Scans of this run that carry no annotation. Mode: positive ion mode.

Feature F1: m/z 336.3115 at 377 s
mz,intensity
320.2891,26
320.2108,32
319.2813,99
304.1100,30
279.0477,26
277.1909,27
257.1374,26
240.1050,28
227.1215,28
211.9991,30
203.1854,26
193.9713,30
185.1279,27
184.0555,32
152.0993,38
152.0772,28
151.0952,100
133.1033,43

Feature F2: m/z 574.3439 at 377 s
mz,intensity
481.7410,3
387.2283,3
337.0919,3
301.1398,23
281.1605,4
280.1624,8
279.1569,38
264.2702,3
226.0471,3
221.1310,3
206.0867,4
205.0851,27
195.1055,3
191.0995,3
150.0259,14
149.0222,100
129.0530,3
91.0550,3

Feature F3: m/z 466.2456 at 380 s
mz,intensity
451.3563,12
437.2008,10
419.1752,11
386.2926,45
385.2901,100
380.1828,9
367.4215,7
366.1421,7
335.2070,6
328.2293,6
276.1522,8
240.9866,8
203.1767,6
191.0746,6
187.9245,7
181.0334,7
157.1198,6
140.0817,6

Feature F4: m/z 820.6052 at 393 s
mz,intensity
820.5987,100
818.5979,5
817.5878,5
804.5698,6
803.5720,8
707.1747,3
636.8924,3
623.0103,4
552.6970,4
551.3003,4
530.3196,4
488.5330,3
391.1583,4
309.1954,5
223.1480,4
175.0973,6
134.0927,4
120.0613,3

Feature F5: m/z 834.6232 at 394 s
mz,intensity
832.8286,24
818.5803,35
817.5922,100
677.6180,24
672.6484,24
658.7726,28
557.2494,24
505.3206,27
412.0582,28
315.2932,28
284.2761,23
269.2452,24
265.1642,44
227.1304,23
201.0852,26
177.1129,44
151.0907,24
102.0649,32

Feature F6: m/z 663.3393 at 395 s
mz,intensity
663.3348,100
660.5079,4
659.5227,4
583.4375,3
562.4050,5
561.3976,2
544.3869,6
543.3864,15
499.3564,4
384.9585,2
365.1379,2
309.1261,3
243.1194,3
239.0866,4
221.0769,3
211.1113,2
177.1102,3
146.0960,3

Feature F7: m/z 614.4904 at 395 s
mz,intensity
614.4831,100
598.4604,16
597.4589,27
496.3420,9
410.3690,9
374.2444,10
354.2083,9
309.2080,11
231.1947,9
221.0650,9
197.1492,10
177.1084,19
173.1529,9
168.1035,9
137.1279,8
133.0865,10
131.0846,9
109.0627,9

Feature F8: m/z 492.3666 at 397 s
mz,intensity
492.3634,100
489.3647,13
486.3246,37
484.8464,23
484.3510,39
483.8458,89
395.7249,15
393.2447,19
392.7496,17
384.7468,8
384.2277,19
355.2664,9
319.2102,12
301.2753,11
257.2425,9
175.0963,8
133.0854,13
102.0693,11

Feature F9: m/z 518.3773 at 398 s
mz,intensity
518.3725,100
516.8532,10
508.8405,5
508.3371,5
498.3930,5
417.7390,7
417.2346,3
415.7554,3
407.2416,3
301.7224,3
301.2115,4
258.2577,5
232.1300,7
199.1278,4
166.0885,10
144.0736,4
133.0862,13
99.0469,4

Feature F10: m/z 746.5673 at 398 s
mz,intensity
746.5619,100
731.5433,6
730.5404,6
729.5328,19
651.4673,10
650.4521,11
649.4478,20
547.3321,5
531.5292,5
487.0927,5
370.7373,5
353.2097,5
309.1861,5
283.2626,12
265.1631,8
199.1222,5
177.1094,6
133.0840,18

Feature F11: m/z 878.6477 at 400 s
mz,intensity
878.6449,100
862.6241,4
861.6205,8
795.5411,3
782.5491,3
781.5224,6
715.9578,3
672.3192,3
598.4502,3
531.3782,3
530.9155,3
385.2877,5
334.2473,3
307.1700,3
297.1058,3
245.0472,3
194.0213,3
177.1125,3

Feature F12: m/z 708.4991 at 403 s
mz,intensity
708.4960,100
705.5465,7
704.5386,6
649.7663,4
505.3117,4
410.2239,5
365.1304,8
358.8482,5
350.9678,5
337.1028,6
318.1790,5
294.8242,4
261.1058,5
233.2021,6
232.1285,5
208.1263,5
167.1026,5
144.0724,4

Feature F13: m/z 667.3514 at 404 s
mz,intensity
665.4708,33
664.4664,100
663.6860,6
663.4608,43
507.4325,6
435.3546,6
367.2075,7
365.1346,30
345.2000,6
325.1973,14
307.1931,6
239.2401,10
233.0716,7
209.1136,6
186.0461,7
164.0990,7
138.0398,8
125.0618,7

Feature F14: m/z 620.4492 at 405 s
mz,intensity
620.4406,100
617.4998,7
615.8503,6
444.7802,8
437.2399,5
382.1590,6
372.2471,6
353.2287,8
349.1898,6
333.2882,5
321.2434,5
257.1757,5
221.1301,5
220.1290,6
190.0922,5
173.0948,6
165.0529,5
134.0904,6

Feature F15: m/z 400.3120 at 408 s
mz,intensity
400.3074,100
363.3253,4
312.1830,5
281.2327,5
273.0885,8
269.1341,4
268.1499,4
259.1513,17
217.0357,18
213.0733,10
185.0797,45
157.0120,14
139.0024,4
129.0869,4
129.0189,14
119.0830,4
112.0037,4
111.0069,8

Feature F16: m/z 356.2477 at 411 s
mz,intensity
354.1839,79
338.2830,50
337.2709,53
313.2969,100
297.2736,55
293.2016,53
259.2581,50
183.1558,50
163.0745,55
161.1327,66
147.1071,53
105.0332,50
97.0449,53

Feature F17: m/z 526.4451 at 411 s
mz,intensity
511.4114,18
510.4044,38
509.4028,100
465.3857,6
465.2115,5
329.2113,5
328.2042,20
327.1988,73
316.2846,5
315.2852,14
309.1896,8
283.1736,16
239.1455,8
221.1385,10
183.2077,10
183.1342,5
177.1085,22
133.0849,18

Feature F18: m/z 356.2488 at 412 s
mz,intensity
354.3068,30
354.1831,38
338.3488,38
331.3137,32
259.2664,36
236.1015,51
197.2281,60
176.0738,40
163.0699,100
141.1616,40
138.9827,38
127.0753,36
125.0818,38
111.0588,36
105.0413,36

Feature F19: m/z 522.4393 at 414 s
mz,intensity
509.4038,100
505.3924,5
465.3769,6
444.3364,5
443.3339,15
361.2871,5
327.2009,42
315.2870,7
289.2350,7
283.1791,6
227.1755,5
221.1368,22
177.1108,15
146.1283,8
145.1208,41
133.0854,5
111.1154,5
105.0719,5

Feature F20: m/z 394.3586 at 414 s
mz,intensity
378.3282,6
377.3236,21
353.1711,5
337.1030,3
313.2054,3
288.9380,3
197.1299,3
196.1251,6
195.1219,100
183.2066,3
181.0818,3
177.1084,2
153.0670,3
151.0954,6
134.0940,3
133.0836,16
107.0848,4

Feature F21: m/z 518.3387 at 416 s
mz,intensity
499.0033,9
440.3830,6
439.3768,22
438.3759,39
423.3461,6
422.3531,23
421.3503,100
413.1326,6
271.2633,9
249.1599,6
239.1467,10
229.9860,6
205.1228,7
178.0924,11
177.0872,9
175.1253,6
173.1184,7
173.0817,6

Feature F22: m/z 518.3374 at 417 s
mz,intensity
511.3321,6
498.5728,5
439.3770,19
438.3740,34
422.3513,19
421.3510,100
252.1155,5
239.1483,8
233.1841,6
210.1132,5
207.1066,5
177.1130,5
177.0876,7
166.0865,9
135.1123,5
133.0858,6
109.0607,5
105.0353,5

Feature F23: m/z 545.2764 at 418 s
mz,intensity
545.2731,100
541.8182,3
541.3925,3
527.4025,3
474.3294,3
466.3871,6
465.3776,13
426.3210,4
421.2704,3
275.1358,3
241.1195,3
211.0968,3
189.1613,3
164.0684,4
160.9459,3
147.1143,3
142.9355,7
133.0850,3

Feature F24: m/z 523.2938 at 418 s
mz,intensity
521.2167,20
510.4083,8
509.4035,39
507.3651,8
491.3669,9
445.3396,11
444.3393,38
443.3341,100
373.1758,9
367.1703,8
327.1988,20
237.1535,8
221.1390,11
183.2081,12
133.0864,23
123.1140,8
105.0331,7
104.9109,8

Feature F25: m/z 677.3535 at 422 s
mz,intensity
677.3503,100
675.4904,7
598.4057,7
575.4153,8
565.6867,6
559.3981,7
558.4099,10
557.3989,45
555.4673,6
366.1365,13
365.1361,16
337.1011,21
333.2372,7
289.2082,6
285.8470,8
195.0603,11
133.0953,7
117.0958,7

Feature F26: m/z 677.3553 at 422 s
mz,intensity
677.3508,100
675.4792,3
675.4450,3
598.4771,3
597.4507,4
558.4014,10
557.4011,18
470.3466,4
469.3330,3
378.2675,3
377.2645,3
366.1402,4
365.1328,15
338.1052,3
337.1009,6
309.1290,4
239.0863,4
233.0838,3

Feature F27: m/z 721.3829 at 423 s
mz,intensity
721.3770,100
621.4423,7
619.4321,11
617.4177,8
602.4222,8
601.4266,35
583.4241,5
449.2275,5
370.7832,5
353.2754,5
311.2865,5
287.1486,6
265.1031,9
240.0865,7
239.0812,6
188.1019,7
177.1107,12
142.9398,7

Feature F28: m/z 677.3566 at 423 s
mz,intensity
677.3566,100
675.4476,6
674.5163,7
626.9150,9
598.4683,6
597.4575,15
577.4218,11
558.4135,7
557.4009,22
501.8050,6
387.2438,5
365.1301,10
337.0992,10
291.8515,5
243.1226,7
230.1547,7
221.0709,6
177.1041,6

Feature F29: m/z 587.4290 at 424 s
mz,intensity
587.4211,100
581.3943,17
579.9182,12
578.9076,26
573.9065,9
566.1786,9
542.3459,9
541.3602,9
538.8573,17
510.4329,9
507.2621,8
459.2953,11
421.2480,8
372.2930,11
311.2835,9
275.1984,9
274.1638,8
133.0845,33

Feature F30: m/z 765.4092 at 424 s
mz,intensity
765.4030,100
763.8334,5
686.5054,6
667.4608,6
665.4670,14
664.4700,9
663.4626,9
647.4705,6
646.4543,25
645.4551,26
529.2807,5
337.0901,5
326.2084,6
311.2625,6
240.0803,5
227.9822,5
221.0709,5
119.0851,5

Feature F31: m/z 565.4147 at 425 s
mz,intensity
565.4111,100
562.4739,8
562.3046,8
559.3790,13
558.9024,6
557.9001,12
557.3940,28
556.9025,16
554.3665,8
550.1522,7
528.8278,6
519.3198,7
516.8550,11
487.3648,8
406.7479,7
317.6967,7
177.1089,9
133.0838,9

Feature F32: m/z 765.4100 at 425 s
mz,intensity
765.4028,100
686.5003,7
685.4990,6
665.4727,9
664.4609,15
663.8339,5
663.4655,9
646.4567,25
645.4530,46
565.9419,6
378.2703,7
375.2101,7
286.7350,6
267.1537,6
239.0862,7
225.1183,5
221.1890,6
195.0692,5

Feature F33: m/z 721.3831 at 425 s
mz,intensity
721.3757,100
717.6229,10
641.4817,10
621.4395,13
620.4521,8
602.4377,17
601.4217,39
421.2784,12
331.1716,10
320.3174,8
309.2802,8
301.2078,9
288.8498,8
281.2538,8
267.1966,8
243.1179,8
199.0883,9
102.0632,10

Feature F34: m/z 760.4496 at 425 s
mz,intensity
700.3756,9
685.5083,12
667.4708,11
665.4661,20
664.4681,34
663.4638,100
645.4611,12
428.2137,8
377.2706,7
325.2610,7
311.2869,7
306.6739,8
296.2116,8
295.2646,7
233.0701,8
221.1358,8
197.0011,7
149.9954,8

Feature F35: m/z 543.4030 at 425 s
mz,intensity
543.3953,100
541.3992,8
540.9067,8
537.8589,12
537.3580,16
535.8937,16
535.3906,23
534.8828,51
525.2995,10
513.9108,9
510.0150,9
497.3184,8
494.8403,9
492.8604,10
492.3613,9
144.0744,9
133.0838,11
102.0672,8

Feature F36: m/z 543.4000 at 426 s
mz,intensity
543.3942,100
541.8412,9
540.4604,8
537.8573,12
537.3485,8
535.8795,10
535.3842,34
534.8845,64
497.8150,12
497.3204,11
495.8325,10
494.8455,15
492.3577,10
355.3390,8
276.6945,7
265.1790,10
209.1457,7
133.0849,13

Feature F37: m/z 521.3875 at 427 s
mz,intensity
521.3823,100
516.3456,8
515.8482,14
515.3510,28
513.8784,21
513.3711,56
512.8686,96
508.2038,7
482.1841,8
472.8592,8
457.1781,7
414.7574,15
359.2008,7
308.2328,7
177.1143,10
177.0938,9
144.1037,7
133.0860,11

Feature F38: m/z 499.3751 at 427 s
mz,intensity
499.3736,100
493.8410,28
493.3365,17
491.8609,20
491.3592,51
490.8571,70
468.8694,10
450.8023,11
439.2076,10
421.1893,21
395.2220,14
393.2457,16
392.7455,12
384.2362,16
359.2420,17
341.2262,13
298.1625,11
133.0862,30

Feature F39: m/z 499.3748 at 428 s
mz,intensity
499.3708,100
497.3622,10
494.3325,7
493.8369,16
493.3364,30
492.1747,5
491.8562,26
491.3625,51
490.8592,72
395.7350,7
395.2289,6
392.7557,6
374.2757,5
359.2465,7
352.2546,7
305.7526,5
298.1591,5
124.0796,8

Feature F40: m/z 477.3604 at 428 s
mz,intensity
477.3594,100
471.8216,27
471.3239,56
469.8435,15
469.3403,52
468.8439,91
460.8330,9
441.1822,9
420.1945,11
404.2826,9
373.7075,9
373.2057,12
370.7312,22
276.1544,16
232.1441,11
177.1076,14
133.0841,14
102.0655,13

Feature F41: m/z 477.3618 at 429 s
mz,intensity
477.3548,58
475.3435,9
472.3413,12
472.3093,10
471.8205,32
471.3201,63
469.8415,31
469.3428,56
468.8438,100
460.3375,12
373.7063,11
362.7193,12
362.2198,23
298.1587,15
285.2880,10
197.2218,12
188.1019,13
133.0836,29

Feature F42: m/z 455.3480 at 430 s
mz,intensity
455.3421,43
449.8131,25
449.3117,30
447.8374,18
447.4301,11
447.3342,57
446.8318,100
439.3199,11
438.3213,18
409.4554,10
377.2098,10
351.1967,15
340.2056,48
329.2932,17
309.1721,10
221.1373,15
139.1094,10
133.0839,19

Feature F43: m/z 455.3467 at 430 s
mz,intensity
455.3446,50
450.3156,12
449.8075,33
449.3079,52
447.8303,18
447.3299,72
446.8319,100
439.3129,14
375.1991,13
351.1987,14
340.2062,21
316.8366,9
285.2771,18
254.1506,10
243.1475,9
221.1361,10
177.1105,17
133.0857,44

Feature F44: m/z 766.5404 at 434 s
mz,intensity
766.5411,100
763.6000,16
762.5811,19
619.1457,10
616.4277,13
508.8398,16
506.1390,10
383.2013,11
374.3137,10
305.2101,10
289.2422,10
255.1456,9
239.1048,11
233.1900,10
181.9202,11
134.0835,9
102.0693,9
95.0497,10

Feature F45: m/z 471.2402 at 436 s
mz,intensity
471.2345,100
469.3187,5
452.2452,6
436.3629,5
433.2163,8
411.3261,8
392.3832,6
391.2816,8
389.2769,5
369.2912,8
257.1819,6
239.0739,6
227.1182,5
203.1768,5
195.1223,6
175.0147,5
111.1172,5
105.0698,6

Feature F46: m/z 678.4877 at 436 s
mz,intensity
678.4844,100
676.9486,10
675.5392,9
659.4513,7
633.4323,8
510.9719,7
452.2663,7
403.2710,8
366.1356,8
365.1344,45
337.1054,18
297.2151,7
294.2099,7
265.9631,8
253.1834,7
234.1776,7
219.1712,7
127.1492,8

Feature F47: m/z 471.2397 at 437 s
mz,intensity
471.2357,100
451.3621,6
399.2368,8
392.3624,7
391.3447,5
384.1942,6
367.2808,7
343.1896,6
333.0595,7
283.1999,7
148.1191,7
91.0512,7

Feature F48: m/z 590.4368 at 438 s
mz,intensity
590.4301,100
588.4803,4
587.8796,5
587.4919,6
570.4484,4
397.1978,6
373.2184,5
341.1671,5
335.2076,5
315.1013,5
313.1633,5
312.2948,5
283.2656,5
277.0223,5
224.1739,5
211.0999,6
178.1164,5
146.9745,5

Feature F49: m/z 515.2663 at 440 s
mz,intensity
515.2593,100
513.3599,4
489.8130,4
451.1641,3
436.3963,14
429.2740,4
420.7324,4
391.3868,3
303.2372,3
285.2057,3
239.1493,6
227.1307,4
177.1572,4
177.0901,11
142.9358,8
135.1170,5
131.0073,3
105.0292,4

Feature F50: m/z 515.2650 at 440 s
mz,intensity
515.2621,100
513.3486,7
455.3230,5
437.4014,5
436.3979,17
435.3745,5
415.1963,5
411.3175,5
398.2740,4
391.3337,3
369.2766,3
351.2102,4
217.9575,3
213.9548,3
195.1306,3
177.0902,8
175.0938,3
142.9377,12

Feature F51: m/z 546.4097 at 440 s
mz,intensity
546.4073,100
544.4487,21
428.2818,22
419.1637,27
412.1514,26
391.3828,26
343.8900,23
330.3043,27
315.2216,17
265.1599,26
253.1805,24

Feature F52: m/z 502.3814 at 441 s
mz,intensity
502.3790,100
500.3635,6
499.1679,6
442.2139,6
407.3141,6
351.1991,6
337.2236,6
283.2641,6
210.1132,7
209.0799,6
173.1525,6
125.0952,6
120.9759,6
109.1005,6

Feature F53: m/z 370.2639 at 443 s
mz,intensity
359.2629,96
324.3235,85
285.1050,100
273.2773,81
255.1838,85
211.2405,54
203.1374,100
191.0337,88
160.9940,77
155.1749,92
148.9650,77
95.0517,92

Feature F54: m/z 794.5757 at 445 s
mz,intensity
794.5690,100
791.6141,11
790.6268,11
617.4149,5
544.3664,5
481.3699,5
477.1871,6
445.2622,5
425.2870,5
412.2074,6
365.1296,5
335.7826,6
329.1674,5
289.2656,5
259.0441,5
243.1148,5
224.1052,6
217.0659,5

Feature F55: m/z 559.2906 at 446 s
mz,intensity
559.2861,100
557.3956,8
480.4259,22
479.3155,7
436.3766,6
435.3708,10
374.2865,9
365.3172,7
348.2391,8
339.2831,7
337.1032,8
309.2872,7
303.2229,12
199.0940,9
196.0591,8
177.1067,8
142.9383,7
119.0786,8

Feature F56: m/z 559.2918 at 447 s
mz,intensity
559.2878,100
557.3572,5
556.3698,5
524.6619,5
524.3978,5
480.4225,18
459.0141,5
456.3398,5
455.3357,10
435.3519,8
422.9532,6
337.1648,6
309.1544,5
305.0918,5
229.1123,5
144.9328,5
143.0861,5
142.9389,5

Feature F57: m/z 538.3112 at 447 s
mz,intensity
523.4180,4
520.4125,4
510.3789,4
459.3595,14
458.3509,38
457.3489,100
437.3643,4
409.0891,4
391.1267,4
291.2166,5
207.1637,5
197.0821,4
195.1193,4
152.1115,4
133.0867,6
131.0891,5
113.1300,6

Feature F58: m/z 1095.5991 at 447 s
mz,intensity
1095.5905,42
994.7221,6
875.7572,6
812.5560,7
595.2679,6
592.2207,6
575.2455,6
562.2961,9
561.2891,15
560.2891,29
559.2863,100
479.3231,8
459.3506,10
457.3508,10
442.2217,5
439.3328,8
398.2006,6
355.8714,7

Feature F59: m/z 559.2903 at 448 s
mz,intensity
559.2877,100
555.8936,4
481.4424,6
480.4251,10
479.3891,5
479.2871,4
455.3323,4
451.3704,4
391.2862,4
361.7917,4
347.2511,4
337.1066,4
315.1680,4
279.9083,4
239.0845,4
195.0554,6
177.1091,6
142.9395,7

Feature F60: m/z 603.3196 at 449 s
mz,intensity
603.3137,100
524.4407,11
523.3619,5
484.3719,5
483.3717,14
394.9699,6
365.1335,10
311.2935,6
262.1155,5
261.1090,8
243.1242,9
239.0832,8
221.0726,8
216.1208,5
172.1439,6
166.1325,6
145.1172,6
138.0631,5

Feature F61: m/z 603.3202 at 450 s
mz,intensity
603.3138,100
601.4447,3
541.2309,3
525.4549,3
524.4456,7
511.9885,3
494.2934,5
483.3661,8
450.9315,4
435.3073,4
392.2766,3
336.9679,3
309.2245,3
283.1075,3
211.0998,3
209.1430,4
141.9612,4
108.0828,4

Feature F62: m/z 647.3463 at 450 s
mz,intensity
647.3375,100
644.4987,9
528.3938,8
527.3995,21
524.4594,6
462.3129,8
392.0003,8
384.2217,8
381.2501,8
347.0510,9
337.1035,6
315.2321,6
288.7926,8
263.2385,9
240.0865,8
221.0680,8
131.1028,10
95.0846,9

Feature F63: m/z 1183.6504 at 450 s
mz,intensity
1183.6464,18
646.3401,7
605.3156,5
604.3199,35
603.3123,100
599.3061,6
598.2964,4
597.3000,9
523.3605,8
501.3705,8
487.2507,6
485.2866,7
484.3717,8
483.3589,5
447.1987,9
367.0866,6

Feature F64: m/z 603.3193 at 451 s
mz,intensity
603.3130,100
601.2866,3
575.3033,3
526.4475,3
525.4470,7
524.4498,6
523.4791,3
523.4172,5
499.3632,7
484.3703,4
285.2740,3
239.0852,4
213.0717,3
161.1353,3
155.0981,3
151.0312,3
142.9352,4
133.0852,3

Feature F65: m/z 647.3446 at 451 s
mz,intensity
647.3399,100
645.4076,4
642.9684,4
641.9152,4
568.4602,5
567.3796,5
559.2792,5
543.3874,5
528.3957,6
527.3915,25
351.2885,5
337.1046,14
316.2034,4
292.0725,4
287.1468,9
265.0993,4
237.0759,6
142.9428,7

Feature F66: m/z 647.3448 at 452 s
mz,intensity
647.3417,100
570.4778,2
568.4775,4
567.4429,3
567.3741,2
543.3822,2
529.4017,2
528.3974,5
527.3896,17
499.3564,2
347.2490,3
345.0582,2
337.1018,4
309.1301,2
265.1018,3
243.1229,2
239.0844,3
142.9368,2

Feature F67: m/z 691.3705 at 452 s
mz,intensity
691.3683,100
653.9798,4
612.5172,5
612.4275,6
590.4330,4
572.4255,10
571.4229,26
435.3047,5
396.2987,4
330.3077,4
311.2907,4
245.1248,6
237.0709,5
235.2042,4
217.1363,4
177.1121,4
142.9363,8
91.0513,4

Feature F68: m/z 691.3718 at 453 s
mz,intensity
691.3658,100
612.5010,2
611.4766,4
591.4274,3
589.4332,2
573.4238,3
572.4202,11
571.4159,20
527.3960,4
366.1463,2
365.1355,3
309.1266,3
265.1016,2
239.0868,6
237.0727,3
219.1095,2
142.9344,5
107.0066,2

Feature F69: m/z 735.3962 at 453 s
mz,intensity
735.3917,100
733.5245,9
731.5070,6
726.0148,6
647.3525,5
634.4509,7
617.4487,7
616.4393,12
615.4418,29
612.5048,5
353.2062,7
283.1086,6
239.0802,8
233.1786,7
173.1549,10
155.1004,5
142.9340,6
117.0896,7

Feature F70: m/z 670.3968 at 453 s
mz,intensity
668.4681,4
653.4750,4
606.7318,4
591.4402,8
590.9685,5
590.4328,31
589.4283,100
586.4838,4
585.4841,5
545.4011,11
461.3728,4
335.2583,5
284.2645,6
283.2632,12
239.1417,4
217.0719,4
177.1187,4
115.1116,4

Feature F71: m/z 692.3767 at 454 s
mz,intensity
692.3710,100
690.4930,6
689.4814,7
688.4675,5
612.4953,7
612.4789,6
611.4745,6
587.4113,6
573.4266,8
572.4191,22
571.4191,56
435.3005,7
391.2984,6
309.1281,7
287.1425,9
195.0639,7
142.9379,7
133.0220,5

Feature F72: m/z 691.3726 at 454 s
mz,intensity
691.3656,100
689.4957,2
681.4628,2
680.9727,3
612.4802,3
590.4383,3
572.4187,9
571.4164,23
527.3780,3
435.3096,2
357.3400,2
287.1448,2
285.2830,2
240.0921,2
239.0834,6
199.1238,2
177.1079,3
142.9353,5

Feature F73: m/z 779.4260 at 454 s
mz,intensity
779.4217,100
700.5223,4
692.3878,6
691.3706,10
680.4872,5
679.5006,5
678.4852,8
677.4781,7
660.4721,10
659.4708,28
571.4121,6
397.1901,5
309.1339,5
303.6771,5
283.1245,4
283.1011,6
250.2188,4
222.8395,4

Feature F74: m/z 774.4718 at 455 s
mz,intensity
694.4910,4
691.3714,9
689.9924,4
679.4863,11
678.4878,37
677.4813,100
674.5390,5
673.5403,4
672.5266,10
660.4819,7
659.4647,12
658.2327,4
649.4391,6
571.4229,4
481.2704,5
295.1114,4
243.1245,4
117.0893,6

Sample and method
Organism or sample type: Homo sapiens
Instrument: maXis
Preparation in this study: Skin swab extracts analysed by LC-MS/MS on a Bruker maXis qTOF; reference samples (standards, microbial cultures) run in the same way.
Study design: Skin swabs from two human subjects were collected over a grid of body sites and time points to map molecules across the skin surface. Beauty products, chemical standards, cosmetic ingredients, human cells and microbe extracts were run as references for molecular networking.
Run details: material: skin swab
Study: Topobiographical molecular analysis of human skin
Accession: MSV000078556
